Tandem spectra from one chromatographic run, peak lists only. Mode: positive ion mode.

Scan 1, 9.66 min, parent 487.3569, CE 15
W (<5%): m/z 484.5839, 471.4496, 438.5046, 419.1275, 382.0654, 376.9010, 354.8878, 330.8546, 308.1216, 293.0981, 287.1603, 267.0951, 252.8923, 239.9973, 232.0478, 226.8837, 216.9287, 200.0209, 150.9738, 113.9873
M (5-25%): m/z 464.8864, 463.4065, 382.7678, 351.1191, 334.1136, 271.1121, 226.9478
Vs (>60%): m/z 487.3553

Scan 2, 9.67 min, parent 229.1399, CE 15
M (5-25%): m/z 198.0892
S (25-60%): m/z 229.1377, 227.1208, 213.1127, 199.1009, 178.0787, 159.0686, 148.0835, 133.0914, 122.0920
Vs (>60%): m/z 142.0831

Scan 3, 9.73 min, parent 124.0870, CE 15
S (25-60%): m/z 123.0912
Vs (>60%): m/z 124.0861

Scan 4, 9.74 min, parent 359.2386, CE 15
W (<5%): m/z 316.1331, 304.1126, 301.2225, 250.9730, 182.8954, 157.1011, 141.9186, 140.1101, 134.0381
M (5-25%): m/z 262.1402, 184.8915, 161.1297
Vs (>60%): m/z 359.2392

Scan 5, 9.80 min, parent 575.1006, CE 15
S (25-60%): m/z 575.0953, 573.4349, 535.9149, 485.1409, 474.3526, 460.0420, 402.9378, 391.1849, 385.3908, 361.2353, 358.8119, 346.7798, 337.3336, 325.1542, 317.9142, 314.8418, 306.0028, 246.0052, 189.9871, 164.9285, 146.0996
Vs (>60%): m/z 534.0013, 449.3544, 395.8256, 372.9571, 333.8922, 226.0694, 186.8850

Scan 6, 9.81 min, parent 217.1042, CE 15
M (5-25%): m/z 189.1019, 177.1374, 163.1199, 161.1322, 158.0937, 156.1247, 149.1111, 148.0860, 146.1017, 132.0562, 128.0494, 109.0760
S (25-60%): m/z 193.0912, 159.0779, 157.0631, 144.0832, 143.0748, 139.1021, 131.9663, 131.0643
Vs (>60%): m/z 217.1050

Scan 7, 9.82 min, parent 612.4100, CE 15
W (<5%): m/z 598.4200, 551.4080, 545.2646, 538.7095, 533.5612, 475.7206, 465.0652, 438.7906, 423.2093, 422.7596, 416.9007, 385.9280, 331.0463, 326.8549, 269.0012, 249.9911, 247.8116, 232.8081, 227.2093, 227.1993, 212.1678, 174.0162, 158.9653, 128.1065, 106.9518
M (5-25%): m/z 579.2643, 283.2668
Vs (>60%): m/z 612.4077

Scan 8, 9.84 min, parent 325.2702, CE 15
S (25-60%): m/z 316.1872, 315.7296, 303.1547, 282.9214, 276.7191, 268.2433, 266.7169, 240.7624, 239.1769, 237.8637, 228.0162, 227.1563, 220.1367, 205.9056, 187.7764, 186.0358, 176.1764, 175.9732, 171.1139, 141.0729, 131.8999, 119.0859, 118.0794, 115.9658, 114.9971, 110.0148, 102.9696
Vs (>60%): m/z 325.2745

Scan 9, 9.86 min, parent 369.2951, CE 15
W (<5%): m/z 356.1676, 329.0991, 325.2182, 323.1011, 316.1778, 293.9814, 229.9868, 226.2160, 199.1153, 185.0967, 165.1143, 153.0681, 120.0057
M (5-25%): m/z 260.7472, 222.0249
Vs (>60%): m/z 369.2939

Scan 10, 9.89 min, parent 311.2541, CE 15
S (25-60%): m/z 311.2565, 283.0426, 273.1457, 237.1075, 212.0896, 185.8887, 184.8856, 184.0871, 174.0781, 172.0817, 114.9610, 108.0450, 107.0861
Vs (>60%): m/z 274.1191, 241.0797, 240.2065, 169.9890

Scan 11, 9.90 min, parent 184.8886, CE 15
S (25-60%): m/z 171.0558, 170.0969, 165.0572, 142.0627
Vs (>60%): m/z 158.1017, 157.1009, 145.0736

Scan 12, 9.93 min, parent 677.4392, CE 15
M (5-25%): m/z 667.8297, 660.6153, 648.6892, 641.4141, 638.1230, 633.4939, 615.7772, 612.6879, 543.3885, 516.8423, 486.1732, 480.8775, 429.4184, 413.8778, 399.9674, 374.7782, 320.8869, 314.0311, 272.8228, 185.8904, 135.0031, 123.0418, 106.9526
S (25-60%): m/z 642.4337, 200.8631
Vs (>60%): m/z 677.4346, 641.9280, 641.4288

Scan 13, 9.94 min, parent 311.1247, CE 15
S (25-60%): m/z 192.9978, 189.0994, 184.8808, 177.9869, 177.1233, 171.9480, 158.0806
Vs (>60%): m/z 271.1541, 257.0991, 224.1040, 200.8627, 184.8884, 173.0919

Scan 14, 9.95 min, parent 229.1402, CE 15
S (25-60%): m/z 229.1440, 212.2416, 191.1188, 189.1109, 189.0855, 187.1241, 177.0269, 174.0859, 173.0818, 171.0879, 170.0759, 161.0821, 144.0813, 132.0822, 131.0869, 109.0042, 107.0578, 105.0446, 104.0613
Vs (>60%): m/z 229.1363, 173.1016, 148.0483, 145.0719, 129.0704

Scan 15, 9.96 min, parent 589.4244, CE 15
M (5-25%): m/z 531.3222, 530.9346, 437.1164, 415.4423, 409.1823, 388.8532, 388.7587, 365.7944, 344.9178, 343.0809, 342.9668, 314.2751, 299.0999, 253.0408, 252.8741, 245.0074, 234.8936, 232.8080, 191.0338, 184.8865
S (25-60%): m/z 572.3641, 360.9885, 252.9679, 216.8384, 184.8903, 112.8952
Vs (>60%): m/z 589.4218, 562.3710

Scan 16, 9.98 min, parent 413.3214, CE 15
W (<5%): m/z 390.2121, 356.2259, 352.3721, 345.9414, 329.7957, 321.2329, 301.1413, 298.2771, 296.7587, 294.3422, 293.7935, 292.0415, 282.2693, 270.1994, 269.7646, 247.1665, 240.8055, 239.7789, 223.2802, 186.0487, 178.1126, 168.8313, 144.1885, 144.0439, 130.1527
M (5-25%): m/z 306.1656, 182.9739
Vs (>60%): m/z 413.3210

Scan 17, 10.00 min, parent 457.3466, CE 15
M (5-25%): m/z 440.8566, 394.3738, 393.9598, 389.0489, 387.2346, 382.1423, 375.9554, 357.8426, 318.1772, 268.3309, 262.8672, 255.0262, 241.0306, 201.0145, 184.8842, 143.9929
S (25-60%): m/z 184.8915
Vs (>60%): m/z 457.3494

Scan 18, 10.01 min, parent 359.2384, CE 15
W (<5%): m/z 351.0951, 343.1100, 340.2458, 314.2054, 313.1873, 287.9027, 232.8097, 212.1078, 195.0633, 164.9271, 151.0577, 135.0008, 112.0525, 109.9153
M (5-25%): m/z 334.6660, 240.2682, 168.8916
Vs (>60%): m/z 359.2372

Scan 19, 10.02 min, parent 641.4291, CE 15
W (<5%): m/z 608.3861, 583.5010, 579.5215, 577.9498, 543.2676, 540.2068, 526.7430, 523.2977, 370.8018, 370.7569, 364.8674, 314.8484, 311.1291, 309.0749, 284.2597, 223.9437, 201.8740, 191.0095, 189.0513, 186.8890, 160.9014, 105.0715
M (5-25%): m/z 598.1467, 591.0963, 579.2535, 283.2651, 218.8610
Vs (>60%): m/z 641.4293

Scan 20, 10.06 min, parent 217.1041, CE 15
S (25-60%): m/z 215.1211, 206.8540, 175.1857, 171.8951, 166.2169, 160.0790, 150.8905, 147.0892, 143.0792, 137.1584, 135.0810, 134.9797, 131.1577, 130.8442, 119.0398, 114.8647, 107.0723
Vs (>60%): m/z 217.1055, 176.1169, 162.1131, 158.0956, 157.0565, 154.1935, 153.0429, 144.0787, 127.1329, 125.9210, 116.9840

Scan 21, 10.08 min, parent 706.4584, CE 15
W (<5%): m/z 670.8323, 644.0110, 603.3890, 589.4603, 531.1207, 494.3232, 477.3127, 464.2471, 460.3354, 427.1535, 404.7428, 387.9429, 332.2067, 319.1992, 311.2832, 301.2154, 279.9609, 242.9231, 238.9698, 180.8542, 179.0073
M (5-25%): m/z 671.9603, 671.4559, 670.9280, 670.4633
S (25-60%): m/z 670.9506, 670.4456
Vs (>60%): m/z 706.4650

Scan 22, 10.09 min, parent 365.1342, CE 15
M (5-25%): m/z 350.9672, 328.0178, 327.2263, 325.1008, 322.0903, 299.1164, 252.9001, 199.1107, 189.0092, 176.0440, 167.0870, 110.0969
S (25-60%): m/z 182.0867, 121.1028
Vs (>60%): m/z 365.1320, 233.0350

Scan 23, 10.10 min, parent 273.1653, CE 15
S (25-60%): m/z 241.0853, 212.1173, 198.1366, 178.9152, 177.1407, 176.1433, 174.0924, 170.9434, 161.0802, 147.0918, 134.0688, 133.0987, 132.0797, 118.0565, 105.0698
Vs (>60%): m/z 273.1655, 216.1309, 213.1150, 162.1241, 148.1114, 146.0784, 133.0887, 117.0579

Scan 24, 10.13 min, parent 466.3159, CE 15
M (5-25%): m/z 164.9189, 160.8320
S (25-60%): m/z 461.4799, 459.6891, 454.2410, 450.2071, 442.4203, 425.1356, 390.1238, 389.8067, 385.2930, 370.8493, 365.2010, 346.6898, 343.1353, 343.1265, 333.3005, 294.1300, 284.8473, 274.7935, 225.0335, 188.1808, 161.1365, 138.9921, 113.0748, 112.9123, 102.8667
Vs (>60%): m/z 466.3116

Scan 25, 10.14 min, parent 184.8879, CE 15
S (25-60%): m/z 172.0984, 115.0544, 103.0550
Vs (>60%): m/z 172.1069, 171.0992, 170.0701, 168.0823, 156.0811, 117.0414, 104.0471

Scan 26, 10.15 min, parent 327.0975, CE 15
Vs (>60%): m/z 308.2023, 285.1329, 284.0950, 271.2062, 225.0734, 187.1836, 152.0659, 117.0704

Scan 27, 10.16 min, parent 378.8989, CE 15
S (25-60%): m/z 364.6844, 341.2418, 287.2228, 285.8083, 256.2556, 230.7848, 227.9514, 217.0695, 147.0411, 142.9415, 133.1028, 108.8924
Vs (>60%): m/z 311.1332, 270.9164, 163.0254

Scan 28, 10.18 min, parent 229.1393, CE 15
S (25-60%): m/z 222.9772, 212.9713, 203.1956, 192.1863, 192.0440, 189.8002, 185.1085, 181.0453, 179.0512, 159.9978, 146.0824, 143.8883, 142.0935, 135.0051, 134.1270, 120.1065, 116.0482, 100.9479
Vs (>60%): m/z 170.0915, 161.1509, 151.1156, 149.1749, 145.0277, 134.9826, 129.1572, 117.0745, 115.0757, 102.1153

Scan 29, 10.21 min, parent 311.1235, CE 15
S (25-60%): m/z 227.0874, 184.8914, 167.0847, 155.0642
Vs (>60%): m/z 269.1364, 268.1894, 228.1067, 205.9025, 199.1194, 156.0100, 145.0984

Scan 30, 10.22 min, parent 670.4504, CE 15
W (<5%): m/z 667.2144, 649.4907, 490.8665, 485.2798, 445.9855, 441.7030, 437.2801, 427.2608, 418.8172, 414.2512, 410.2877, 335.1210, 325.0602, 311.2449, 308.7897, 277.9731, 243.3079, 232.9636, 219.0550, 200.8608, 188.9731, 132.9879
M (5-25%): m/z 667.3132, 663.0667, 444.8947, 344.1284, 283.2658
Vs (>60%): m/z 670.4522

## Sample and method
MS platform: Waters SYNAPT G2-S
